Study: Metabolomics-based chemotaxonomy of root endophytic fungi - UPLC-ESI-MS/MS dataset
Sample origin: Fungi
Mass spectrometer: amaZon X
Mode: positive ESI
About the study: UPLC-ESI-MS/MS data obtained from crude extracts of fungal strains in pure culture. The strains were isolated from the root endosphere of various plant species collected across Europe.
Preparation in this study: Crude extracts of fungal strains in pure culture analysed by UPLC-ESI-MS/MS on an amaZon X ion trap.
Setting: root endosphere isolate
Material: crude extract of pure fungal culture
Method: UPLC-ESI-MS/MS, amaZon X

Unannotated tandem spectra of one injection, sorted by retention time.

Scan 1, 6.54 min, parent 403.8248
240.1595:3 258.1062:18 272.1238:34 273.0836:7 324.3070:4 327.1378:3 338.1479:5 349.2040:3 350.2448:18 351.2421:5 366.2500:26 367.2146:17 368.2848:100 369.3298:21 384.2546:84 385.1559:29 386.2494:77 387.2422:12

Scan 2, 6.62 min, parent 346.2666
308.2627:9 310.2556:16 311.2468:3 326.2837:20 327.3180:6 328.2814:100 329.2657:20

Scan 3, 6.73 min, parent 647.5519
500.2176:8 557.2556:20 558.2690:10 575.2449:8 583.2909:7 585.2393:18 586.2000:6 601.2977:16 602.3156:7 603.2560:100 604.2629:33 605.2736:6 611.2262:10 619.2958:14 620.2023:5 629.2701:79 630.2407:29 631.2943:5

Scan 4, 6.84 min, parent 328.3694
123.0832:2 177.1166:2 254.2403:3 275.1747:4 292.3090:26 293.2474:8 308.2703:26 309.2890:9 310.2559:100 311.2719:18

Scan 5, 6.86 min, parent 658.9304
340.9552:100 402.8048:13 457.2878:14 571.2915:21 589.1971:27 595.8777:15 599.2827:23 612.1260:16 617.2815:56 624.9177:24 625.3629:22 639.2123:18 639.9647:26 640.2516:17 641.1083:15 642.1810:18 643.2855:49 648.2094:16

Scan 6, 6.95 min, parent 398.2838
128.0892:21 131.0585:29 143.0349:23 145.1538:37 150.0723:42 157.0737:100 175.1810:33 185.0007:26 211.1351:29 225.1005:26 253.1023:81 254.0392:20 327.2406:94 362.1700:26 379.2088:26 380.2044:81 382.2638:28 383.2666:49

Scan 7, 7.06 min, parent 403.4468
235.2189:8 241.0627:8 257.1812:10 271.1339:13 272.2140:7 273.1382:7 309.1215:8 327.2173:8 331.1627:8 337.1034:10 349.1806:22 350.1644:9 355.1716:23 367.2005:72 368.1940:37 373.2022:9 385.1972:100 386.1520:26

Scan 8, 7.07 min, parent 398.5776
133.0752:8 223.1220:8 239.1629:7 241.1199:13 253.1011:20 259.0610:8 303.1475:7 327.1531:21 328.0781:8 335.1360:10 339.2422:36 345.1018:20 353.1807:29 363.2186:43 364.2777:13 380.2097:31 381.2003:100 382.1375:28

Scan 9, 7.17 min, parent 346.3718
198.1810:2 216.1921:13 256.2615:6 258.2159:3 272.2891:3 292.2734:7 293.2706:3 298.3262:2 310.2867:77 311.2581:15 326.3051:6 328.2527:100 329.2473:25

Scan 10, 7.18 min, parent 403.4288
253.1483:12 309.1587:15 314.1870:36 315.2517:9 338.2553:16 340.2432:16 345.1425:10 349.2467:27 350.3134:24 355.2018:21 366.2512:28 367.2123:74 368.2899:87 373.2784:10 383.2229:10 384.3054:54 385.2164:96 386.2531:100

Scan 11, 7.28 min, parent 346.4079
198.2171:4 216.2019:13 230.2320:2 256.2606:6 258.2502:3 272.2140:5 292.3094:8 293.2572:4 298.3268:3 300.2906:2 308.2735:13 309.2858:4 310.2830:85 311.2714:19 326.2828:69 327.3014:14 328.2684:100 329.2896:21

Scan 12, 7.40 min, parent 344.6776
189.1360:2 273.2428:3 291.2451:6 308.2879:41 309.2513:8 310.2785:3 326.2856:100 327.2552:22 328.3234:3

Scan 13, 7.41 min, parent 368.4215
203.1667:4 223.2649:3 256.2352:4 273.0410:2 282.1897:4 290.2291:9 291.1292:4 292.9936:3 296.1749:8 307.2092:3 308.2170:10 332.3129:8 333.2996:4 348.2809:3 349.2465:27 350.2385:100 351.2233:29 352.2578:6

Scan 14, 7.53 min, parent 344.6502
123.1179:3 135.0226:3 173.9863:2 240.0459:3 245.1038:6 254.2973:6 255.2145:2 258.1867:3 272.1306:5 273.1614:2 291.2764:4 308.2530:42 309.2660:14 310.2296:5 325.1929:7 326.2660:100 327.2745:22 328.1304:2

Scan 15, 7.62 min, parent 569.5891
353.1464:17 354.1867:2 509.2360:100 510.2372:32 511.2719:6

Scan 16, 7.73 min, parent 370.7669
205.1924:2 238.2216:8 240.1780:10 258.2330:3 281.2464:6 282.2400:22 283.1781:3 284.2406:8 292.2498:23 310.2685:19 311.3391:2 334.2621:7 335.1878:4 336.2661:9 351.2537:4 352.3066:100 353.2867:37 354.2733:45

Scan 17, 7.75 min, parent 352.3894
109.0730:5 163.1396:7 205.1619:4 264.2125:4 273.2472:16 275.2191:16 282.1624:5 290.2523:5 291.3038:8 292.2895:25 293.2883:12 308.2726:20 310.2297:41 311.2397:6 332.2619:34 333.2788:9 334.2614:100 335.2744:21

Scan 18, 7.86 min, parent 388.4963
326.3292:7 334.3143:6 352.3005:100 353.2794:27 370.2744:91 371.2608:17

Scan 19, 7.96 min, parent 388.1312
275.2550:2 282.2594:4 296.2784:5 314.2476:33 315.2048:7 334.3569:3 340.2845:14 341.3309:3 350.3359:11 351.3148:5 352.2889:100 353.2829:29 368.2774:79 369.3185:15 370.2780:84 371.3004:13

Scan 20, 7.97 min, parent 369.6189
296.2062:3 308.2268:6 334.2014:4 340.2658:11 350.2495:100 351.2719:25 352.2594:52 353.3238:4

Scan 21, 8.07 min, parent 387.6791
203.1489:10 272.2056:3 282.2206:3 284.1808:5 296.2600:3 300.2373:4 314.2224:7 326.2744:2 334.2994:8 342.2892:3 350.3206:8 351.3135:3 352.2931:100 353.2489:12 368.2907:40 369.3481:9 370.2622:73 371.2581:6

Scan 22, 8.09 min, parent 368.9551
203.2297:2 241.2089:3 308.2700:12 309.2556:4 310.2644:2 332.2769:2 334.3587:2 350.2620:100 351.2341:18 352.2322:15

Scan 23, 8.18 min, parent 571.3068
497.0034:3 510.9793:31 511.9807:13 513.0078:3 523.9446:2 538.9547:19 539.9672:8 540.9648:8 541.9569:2 555.9675:100 556.9464:33 557.9692:7

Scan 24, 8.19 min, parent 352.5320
135.1479:3 205.2374:4 226.2065:3 238.1703:3 240.1743:3 264.2565:4 268.2243:4 275.2581:23 276.2817:6 282.1770:17 283.2282:3 292.2776:34 293.2911:12 296.3248:5 310.2834:29 311.3265:10 334.2633:100 335.2808:22

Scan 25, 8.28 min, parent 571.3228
495.9226:2 510.9766:29 511.9953:9 512.9844:3 527.9606:3 538.9833:19 539.9486:9 540.9851:9 555.9356:100 556.9191:32 557.9131:8

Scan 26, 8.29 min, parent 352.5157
109.1290:3 135.1579:5 191.1832:3 223.0754:3 254.2291:3 264.1957:3 268.1539:7 275.2237:21 276.1859:3 278.2183:3 282.2087:19 292.2520:25 293.2867:10 296.3151:3 310.2649:31 311.3824:5 334.2657:100 335.2634:23

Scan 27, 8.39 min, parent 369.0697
273.2072:5 291.2940:3 308.2626:5 309.2895:3 326.2813:2 332.2599:7 333.2957:2 350.2497:100 351.2313:24 352.2926:20

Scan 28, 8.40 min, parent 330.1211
275.2894:3 293.2053:3 294.3142:12 295.2874:3 310.2823:100 311.2832:24 312.2755:66 313.3026:9

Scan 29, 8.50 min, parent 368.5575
223.0375:2 225.1255:2 253.0355:2 256.1724:8 257.1104:3 273.2288:4 291.1956:4 306.2538:3 307.2041:4 308.2885:7 309.2715:2 311.1700:3 324.2462:3 348.2767:7 349.2505:17 350.2491:100 351.2554:31 352.2838:8

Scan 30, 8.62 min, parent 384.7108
203.1402:2 273.3027:2 312.2001:4 324.2761:8 348.2599:4 350.2941:14 365.2891:3 366.2421:100 367.2507:30 368.2665:17
